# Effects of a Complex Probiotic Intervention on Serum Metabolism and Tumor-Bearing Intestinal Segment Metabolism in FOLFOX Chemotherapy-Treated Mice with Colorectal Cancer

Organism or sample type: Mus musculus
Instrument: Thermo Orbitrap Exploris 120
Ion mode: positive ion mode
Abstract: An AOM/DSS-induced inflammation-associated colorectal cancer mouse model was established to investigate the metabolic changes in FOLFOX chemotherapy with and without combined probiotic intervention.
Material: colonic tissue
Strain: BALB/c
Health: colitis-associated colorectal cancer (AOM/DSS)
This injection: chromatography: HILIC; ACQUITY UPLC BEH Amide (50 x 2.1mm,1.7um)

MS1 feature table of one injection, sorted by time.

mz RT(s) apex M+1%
410.325 91 2.7e5 -
414.357 92 3.6e6 28
126.066 92 7.1e5 -
90.055 92 3.7e5 -
265.154 92 2.3e6 14
90.066 92 1.9e6 -
271.092 92 1.2e6 -
188.077 92 4.4e5 -
210.059 92 3.6e5 -
131.081 92 2.6e5 -
143.995 93 4.5e5 -
421.247 93 3.9e5 -
376.189 93 3.5e5 -
185.963 93 2.9e5 -
141.999 94 3.5e6 -
263.142 94 1.9e6 10
422.326 94 7.4e5 28
594.376 94 5.1e5 39
123.988 94 3.7e5 -
201.937 94 3.6e5 -
336.101 94 1.8e6 18
807.635 94 6.4e5 46
196.083 94 6.4e5 -
318.181 94 5.2e5 23
271.112 94 2.9e5 -
225.090 96 2.1e6 -
182.048 96 5.3e5 -
90.410 96 4.3e5 -
851.639 96 7.5e5 49
163.050 96 7.2e5 -
244.190 96 6.2e5 -
350.086 96 4.5e5 -
334.112 96 2.9e5 -
809.652 97 3.1e6 53
83.060 97 2.5e6 -
108.055 97 1.6e6 -
833.650 97 1.2e6 58
835.665 97 1.1e6 54
180.088 97 1.1e6 -
849.624 97 9.7e5 55
799.668 97 8.8e5 51
78.175 97 8.2e5 -
293.059 97 7.6e5 -
90.186 97 7.1e5 -
154.097 97 5.6e5 -
113.071 97 4.2e5 -
384.310 97 4.1e5 -
127.098 97 4.0e5 -
797.655 97 3.6e5 49
90.297 97 3.3e5 -
831.634 97 2.6e5 62
112.050 98 3.2e6 6
707.592 98 1.4e6 25
396.311 98 9.1e5 20
118.032 98 8.7e5 -
335.127 98 7.9e5 -
464.386 98 7.9e5 31
227.114 98 7.5e5 -
380.185 98 6.5e5 -
286.089 98 4.9e5 -
302.063 98 4.9e5 -
394.295 98 4.4e5 -
744.551 98 4.1e5 -
431.274 98 3.8e5 -
184.003 98 3.3e5 -
244.129 98 3.3e5 -
805.620 98 2.9e5 -
164.082 98 2.6e5 -
783.637 98 3.1e6 50
781.622 98 5.9e5 -
165.065 98 4.6e5 -
130.159 98 3.9e5 -
771.639 98 3.2e5 44
187.053 98 2.8e5 -
795.575 98 2.6e5 -
226.089 98 2.6e5 -
381.311 99 5.0e5 -
779.605 99 4.6e5 50
247.074 99 3.9e5 -
320.097 99 3.3e5 -
281.099 99 2.7e5 -
166.072 100 3.3e6 8
392.279 100 1.4e6 22
77.951 100 9.0e5 -
259.103 100 8.2e5 -
303.171 100 6.0e5 -
336.070 100 5.4e5 -
767.544 100 5.4e5 -
358.295 100 5.2e5 -
562.422 100 4.8e5 36
415.291 100 4.1e5 -
110.071 100 3.7e5 -
84.181 100 2.9e5 -
128.082 100 2.9e5 -
337.237 100 2.9e5 -
759.635 100 2.8e6 41
370.295 100 2.0e6 27
751.573 100 8.1e5 49
548.407 100 7.5e5 36
769.561 100 7.1e5 58
743.606 100 7.0e5 49
242.113 100 4.3e5 -
388.226 100 4.1e5 -
755.606 100 3.2e5 70
826.505 100 3.0e5 -
182.032 100 2.7e5 -
678.559 100 2.6e5 -
727.566 101 1.7e6 39
739.514 101 1.2e6 50
81.290 101 9.9e5 -
753.589 101 9.7e5 47
715.574 101 9.1e5 33
81.066 101 8.3e5 -
158.012 101 6.5e5 -
124.024 101 6.3e5 -
436.355 101 5.4e5 39
199.999 101 5.2e5 -
745.622 101 4.9e5 -
80.618 101 4.7e5 -
81.401 101 4.1e5 -
726.056 101 4.0e5 -
82.393 101 3.7e5 -
501.307 101 3.7e5 -
536.406 101 3.4e5 -
304.150 101 3.2e5 -
381.185 101 2.9e5 -
379.295 102 2.7e6 24
329.149 102 1.6e6 -
115.086 102 1.1e6 -
183.061 102 1.0e6 -
167.048 102 8.3e5 -
132.102 102 8.0e5 -
988.654 102 4.4e5 64
532.375 102 4.2e5 38
88.050 102 3.8e5 -
81.178 102 3.7e5 -
233.059 102 3.7e5 -
714.561 102 1.1e6 101
534.393 102 8.4e5 36
205.060 102 5.5e5 -
166.051 102 5.3e5 -
986.223 102 5.3e5 84
104.992 102 4.7e5 -
596.372 102 3.8e5 -
88.076 102 3.7e5 -
761.634 102 3.5e5 -
704.064 102 3.2e5 -
801.543 102 3.1e5 -
716.061 102 3.1e5 -
607.296 102 2.7e5 -
371.264 102 2.7e5 -
181.028 103 3.1e6 -
77.951 103 2.6e6 -
140.002 103 2.6e6 -
264.107 103 2.4e6 16
520.376 103 2.4e6 35
78.398 103 2.1e6 -
723.542 103 1.5e6 46
590.320 103 1.0e6 -
722.547 103 9.5e5 69
526.330 103 6.0e5 -
1065.847 103 5.1e5 105
152.056 103 4.9e5 -
175.895 103 4.1e5 -
592.337 103 3.3e5 -
391.777 103 3.1e5 -
78.510 103 3.0e5 -
98.975 103 3.0e5 -
645.936 103 2.6e5 -
713.553 103 2.6e5 -
368.279 104 6.5e5 -
76.618 104 6.1e5 -
574.377 104 5.6e5 -
634.941 104 4.8e5 97
642.930 104 4.8e5 61
530.357 104 4.4e5 -
711.542 104 3.8e5 42
383.789 104 3.4e5 -
328.103 104 3.2e5 -
516.341 104 2.7e5 -
148.042 104 1.7e6 -
201.087 104 1.0e6 -
1111.670 104 8.8e5 68
154.167 104 5.6e5 -
687.542 104 4.4e5 -
727.515 104 3.1e5 -
89.115 104 2.7e5 -
87.044 105 1.6e6 -
1049.693 105 1.4e6 66
528.341 105 1.1e6 43
606.293 105 9.8e5 -
602.391 105 9.8e5 45
142.035 105 9.3e5 -
148.075 105 6.8e5 -
1168.893 105 6.2e5 -
634.480 105 5.4e5 51
518.360 105 4.9e5 -
1047.678 105 4.5e5 84
632.466 105 3.3e5 -
591.323 105 3.1e5 -
657.399 105 2.7e5 -
697.523 105 2.6e5 -
344.279 106 1.9e6 21
178.134 106 1.9e6 -
199.001 106 1.0e6 -
545.298 106 7.4e5 -
174.149 106 5.8e5 -
200.996 106 4.9e5 -
75.061 106 4.6e5 -
1166.878 106 4.4e5 -
136.086 106 4.0e5 -
1033.658 106 3.7e5 -
1031.645 106 3.7e5 -
630.449 106 3.0e5 -
147.091 106 3.0e5 -
309.090 106 2.9e5 -
206.077 106 2.9e5 -
1071.636 106 2.6e5 -
1065.684 106 3.5e6 47
490.329 106 3.4e6 32
530.324 106 2.1e6 28
673.528 106 5.7e5 39
548.276 106 5.3e5 -
969.665 106 5.1e5 -
628.433 106 5.0e5 -
342.263 106 4.7e5 -
620.463 106 4.5e5 -
626.329 106 3.5e5 -
1085.654 106 2.6e5 -
184.073 107 3.4e6 -
488.312 107 3.2e6 24
604.433 107 2.9e6 34
943.652 107 2.7e6 51
518.300 107 2.4e6 27
594.449 107 1.8e6 28
959.685 107 1.8e6 47
560.312 107 1.7e6 -
902.569 107 1.4e6 50
945.664 107 1.3e6 35
1005.629 107 7.1e5 65
1045.623 107 6.6e5 68
771.429 107 6.5e5 -
831.692 107 5.3e5 58
564.248 107 4.5e5 -
661.528 107 4.1e5 -
376.222 107 3.2e5 -
592.433 108 3.5e6 33
929.634 108 2.6e6 38
602.418 108 1.6e6 42
627.535 108 9.8e5 42
540.247 108 8.1e5 -
887.564 108 6.4e5 -
1061.652 108 3.8e5 -
626.419 108 3.6e5 -
829.678 108 3.6e5 -
70.065 108 3.2e5 -
747.429 108 1.9e6 38
228.097 108 1.8e6 -
965.597 108 1.6e6 47
917.636 108 1.5e6 38
981.629 108 1.5e6 61
975.676 108 1.1e6 57
1021.620 108 1.0e6 69
455.189 108 9.9e5 -
989.597 108 7.2e5 72
476.314 108 6.7e5 -
301.284 108 4.8e5 -
915.618 108 3.5e5 -
968.613 108 3.0e5 -
151.098 108 2.8e5 -
249.126 109 2.5e6 -
566.417 109 2.4e6 34
1015.668 109 2.3e6 60
876.553 109 1.6e6 72
598.386 109 9.8e5 28
925.603 109 8.8e5 43
310.147 109 7.5e5 -
184.078 109 7.2e5 -
361.273 109 6.9e5 -
145.072 109 6.5e5 -
319.161 109 6.2e5 -
963.580 109 6.0e5 -
130.086 109 5.7e5 -
533.325 109 4.7e5 -
1097.747 109 4.1e5 -
500.311 109 3.2e5 -
86.096 109 3.0e5 -
1099.762 109 3.0e5 -
339.141 109 2.9e5 -
504.306 110 2.2e6 27
564.401 110 2.0e6 35
939.581 110 1.6e6 -
1003.710 110 1.2e6 58
492.308 110 9.3e5 -
596.371 110 5.3e5 -
971.642 110 4.1e5 -
987.676 110 3.3e6 69
450.298 110 2.7e6 26
836.543 110 2.5e6 46
899.587 110 1.3e6 -
562.386 110 1.2e6 -
751.462 110 1.1e6 -
484.279 110 8.7e5 -
498.414 110 8.3e5 -
840.574 110 6.5e5 -
745.586 110 6.0e5 -
254.117 110 5.3e5 -
1095.730 110 3.7e5 -
500.253 110 3.4e5 -
380.218 110 3.2e5 -
109.575 110 2.8e5 -
812.542 111 3.4e6 56
492.367 111 1.8e6 35
500.276 111 1.4e6 -
878.570 111 1.1e6 48
915.581 111 1.1e6 63
590.455 111 1.1e6 -
578.452 111 9.6e5 -
560.368 111 7.5e5 -
205.104 111 6.1e5 -
561.374 111 4.9e5 -
328.248 111 4.6e5 -
79.953 111 3.6e5 -
152.070 111 3.6e5 -
181.133 111 2.8e5 -
1073.749 112 2.5e6 47
566.452 112 2.4e6 33
717.553 112 2.2e6 43
880.588 112 1.2e6 -
602.350 112 5.9e5 -
558.354 112 5.8e5 -
785.585 112 3.9e5 -
586.329 112 3.3e5 -
464.336 112 3.2e6 31
1033.717 112 2.8e6 40
466.352 112 2.4e6 -
534.355 112 2.3e6 -
1071.732 112 2.2e6 51
1067.702 112 2.1e6 49
535.354 112 1.8e6 -
472.399 112 1.8e6 -
790.556 112 1.8e6 -
1069.716 112 1.7e6 -
116.415 112 1.3e6 -
353.232 112 1.1e6 -
131.094 112 1.0e6 -
580.408 112 9.9e5 -
947.644 112 9.9e5 -
606.364 112 8.8e5 -
116.192 112 7.9e5 -
1057.711 112 7.5e5 -
116.527 112 6.7e5 -
130.590 112 4.3e5 -
931.611 112 3.8e5 -
80.177 112 3.6e5 -
131.218 112 3.4e5 -
130.840 112 3.2e5 -
410.266 113 3.1e6 -
706.378 113 2.5e6 45
1031.696 113 1.9e6 -
933.628 113 1.8e6 60
532.338 113 1.1e6 -
227.139 113 8.6e5 -
130.587 113 2.7e5 -
113.301 114 1.0e6 -
468.368 114 3.0e6 24
1003.661 114 2.4e6 -
237.123 114 1.4e6 -
138.043 114 1.3e6 -
786.402 114 1.2e6 -
560.154 114 8.3e5 -
342.177 114 6.3e5 -
314.232 114 5.0e5 -
506.324 115 2.6e6 -
764.420 115 2.3e6 -
124.086 115 1.9e6 -
507.325 115 1.5e6 -
302.207 115 7.9e5 -
332.096 115 7.5e5 -
574.316 115 7.4e5 -
770.371 115 7.3e5 -
1032.498 115 7.3e5 -
650.460 115 6.1e5 -
772.386 115 5.7e5 -
438.318 115 5.7e5 -
124.083 115 5.4e5 -
83.155 115 3.4e5 -
496.627 116 2.1e6 -
110.298 116 1.8e6 -
532.375 116 1.7e6 37
1013.653 116 1.3e6 60
1002.653 116 1.3e6 -
999.637 116 1.1e6 66
124.210 116 9.8e5 -
341.305 116 6.5e5 -
963.635 116 3.5e6 46
430.352 116 1.0e6 -
295.165 116 6.7e5 -
736.388 116 4.5e5 -
312.217 116 4.3e5 -
